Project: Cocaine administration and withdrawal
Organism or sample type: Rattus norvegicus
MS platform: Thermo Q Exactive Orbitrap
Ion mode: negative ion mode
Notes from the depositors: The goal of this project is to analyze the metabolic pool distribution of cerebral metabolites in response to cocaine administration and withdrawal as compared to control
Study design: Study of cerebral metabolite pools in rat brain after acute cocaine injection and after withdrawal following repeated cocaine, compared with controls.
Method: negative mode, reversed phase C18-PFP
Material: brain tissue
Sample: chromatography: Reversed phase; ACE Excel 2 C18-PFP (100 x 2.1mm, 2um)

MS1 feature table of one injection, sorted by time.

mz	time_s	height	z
407.3	48	6.6e3	-
464.2	48	6.1e3	-
259.2	48	6.0e3	-
239.2	49	2.1e4	-
251.1	49	2.1e4	-
506.3	49	1.8e4	-
187.1	49	1.7e4	-
756.9	49	1.4e4	1
351.1	49	1.3e4	-
531.5	49	1.1e4	-
305.1	49	1.1e4	-
217.1	49	1.1e4	-
441.1	49	1.0e4	-
267.1	49	9.5e3	-
366.1	49	8.8e3	-
216.1	49	8.7e3	-
296.2	49	7.8e3	-
240.2	49	6.7e3	-
478.7	49	6.1e3	-
659.2	49	6.0e3	1
470.1	49	8.3e3	-
691.1	49	6.8e3	1
228.1	49	6.3e3	-
771.1	50	1.2e4	1
85.0	50	7.5e3	-
256.2	50	2.2e4	1
335.2	50	2.1e4	-
601.2	50	2.0e4	1
658.1	50	1.7e4	-
130.1	50	8.6e3	-
132.1	50	6.6e3	-
760.2	50	6.0e3	-
548.9	50	2.9e4	1
383.2	50	1.4e4	-
201.1	50	1.4e4	-
844.9	50	8.4e3	-
705.2	50	7.9e3	-
839.2	50	5.6e3	1
892.9	52	1.7e4	1
700.1	52	1.2e4	1
181.1	52	8.2e3	-
208.1	52	6.3e3	-
620.0	52	1.0e4	1
292.1	52	9.9e3	1
325.2	52	9.4e3	-
321.1	52	8.1e3	-
194.1	52	7.0e3	-
238.1	53	8.3e3	-
266.1	53	7.2e3	-
236.1	53	2.0e4	-
215.1	53	8.8e3	-
206.0	54	1.1e4	-
359.1	54	1.8e4	1
276.0	54	6.6e3	-
245.2	55	5.8e3	-
235.1	55	3.8e4	-
246.1	55	2.7e4	1
455.9	55	2.3e4	1
249.1	55	9.1e3	-
142.1	55	5.7e3	-
387.0	56	2.3e4	1
172.1	56	1.8e4	-
262.0	56	1.5e4	1
108.0	56	1.2e4	1
533.8	56	3.9e4	1
217.1	56	1.9e4	1
413.9	56	1.0e4	-
385.0	56	9.3e3	-
228.1	56	7.6e3	-
838.3	56	6.7e3	-
296.1	56	6.4e3	-
710.7	56	9.8e3	1
605.0	56	8.8e3	-
839.2	56	7.0e3	1
883.2	56	5.7e3	-
711.0	57	9.3e3	1
798.0	57	6.6e3	1
318.1	57	6.4e3	-
862.1	58	1.9e4	1
612.1	58	1.8e4	1
278.1	58	1.5e4	-
513.2	58	6.1e3	1
393.0	59	2.0e4	1
199.1	59	1.1e4	-
387.0	59	1.1e4	1
606.0	59	7.1e3	1
380.9	59	6.8e3	-
294.1	59	5.6e3	-
222.1	59	5.6e3	-
346.2	59	1.0e4	1
229.1	59	7.8e3	-
146.1	59	7.2e3	-
228.1	59	5.9e3	-
265.1	60	1.5e4	1
197.1	60	2.4e4	1
763.2	60	1.4e4	-
817.1	60	1.1e4	1
867.1	61	2.5e4	1
949.2	61	1.5e4	1
205.1	61	1.2e4	-
710.8	61	8.5e3	-
826.1	61	8.1e3	-
290.1	61	7.2e3	-
871.1	61	6.2e3	1
187.1	61	1.1e4	1
509.9	61	7.2e3	1
128.1	61	5.7e3	-
245.1	62	2.2e4	-
357.1	62	1.3e4	-
971.2	62	1.3e4	1
589.1	62	7.4e3	-
310.2	62	7.3e3	-
452.9	62	6.5e3	-
892.2	62	6.2e3	1
407.9	62	1.8e4	1
236.1	62	1.2e4	-
486.9	63	2.2e4	1
336.1	63	1.0e4	-
549.0	63	1.0e4	1
909.1	63	6.3e3	1
425.0	63	8.6e3	1
372.1	64	3.2e4	1
342.1	64	1.4e4	1
249.1	64	1.2e4	1
340.9	64	7.6e3	-
147.1	64	3.3e4	-
817.1	64	5.8e3	1
300.0	65	3.5e4	1
196.1	65	2.8e4	-
303.0	65	2.8e4	1
299.2	65	1.7e4	-
310.2	65	1.6e4	1
631.1	65	1.4e4	-
259.1	65	1.1e4	-
297.0	65	8.5e3	1
318.2	65	5.7e3	-
628.1	65	1.5e4	1
154.1	65	1.1e4	-
345.1	65	1.0e4	1
262.2	65	9.5e3	-
329.2	65	9.3e3	1
630.3	65	6.2e3	-
397.1	66	3.9e4	1
625.0	66	1.1e4	1
215.1	66	1.0e4	-
873.1	66	6.6e3	1
212.1	66	6.6e3	-
256.2	66	6.2e3	-
506.2	66	6.0e3	-
729.2	66	5.8e3	1
394.1	66	3.0e4	1
376.2	66	1.5e4	-
145.0	67	1.0e4	-
872.8	67	6.3e3	1
253.1	67	2.0e4	-
271.1	67	1.2e4	-
217.1	67	9.4e3	1
121.0	68	2.1e4	-
347.1	68	1.9e4	1
242.0	68	1.5e4	-
918.2	68	8.5e3	1
791.4	68	1.7e4	-
337.1	68	8.4e3	-
254.1	69	2.1e4	-
767.0	69	8.1e3	-
366.8	69	1.1e4	1
362.1	70	2.5e4	-
849.0	70	6.3e3	1
309.1	71	6.5e3	1
355.2	72	1.2e4	1
553.0	72	6.6e3	-
251.0	72	6.6e3	-
632.1	72	6.4e3	1
286.1	72	8.3e3	-
322.1	72	7.0e3	1
413.2	73	8.6e3	-
233.1	73	8.0e3	1
577.3	73	8.7e3	1
276.1	74	2.4e4	-
542.0	74	9.8e3	1
749.1	74	6.3e3	-
359.1	74	1.9e4	1
925.2	74	1.8e4	-
248.1	74	1.1e4	1
996.0	74	7.0e3	1
361.1	75	1.6e4	1
216.1	75	1.5e4	1
203.1	75	7.0e3	1
180.1	75	3.3e4	1
316.0	75	9.1e3	1
405.1	76	8.6e3	1
358.1	77	1.9e4	-
544.2	77	1.1e4	1
494.2	78	2.9e4	-
191.1	78	7.8e3	-
929.1	78	6.7e3	-
235.0	78	5.7e3	-
206.0	78	1.4e4	-
494.9	78	7.2e3	-
329.2	78	6.6e3	-
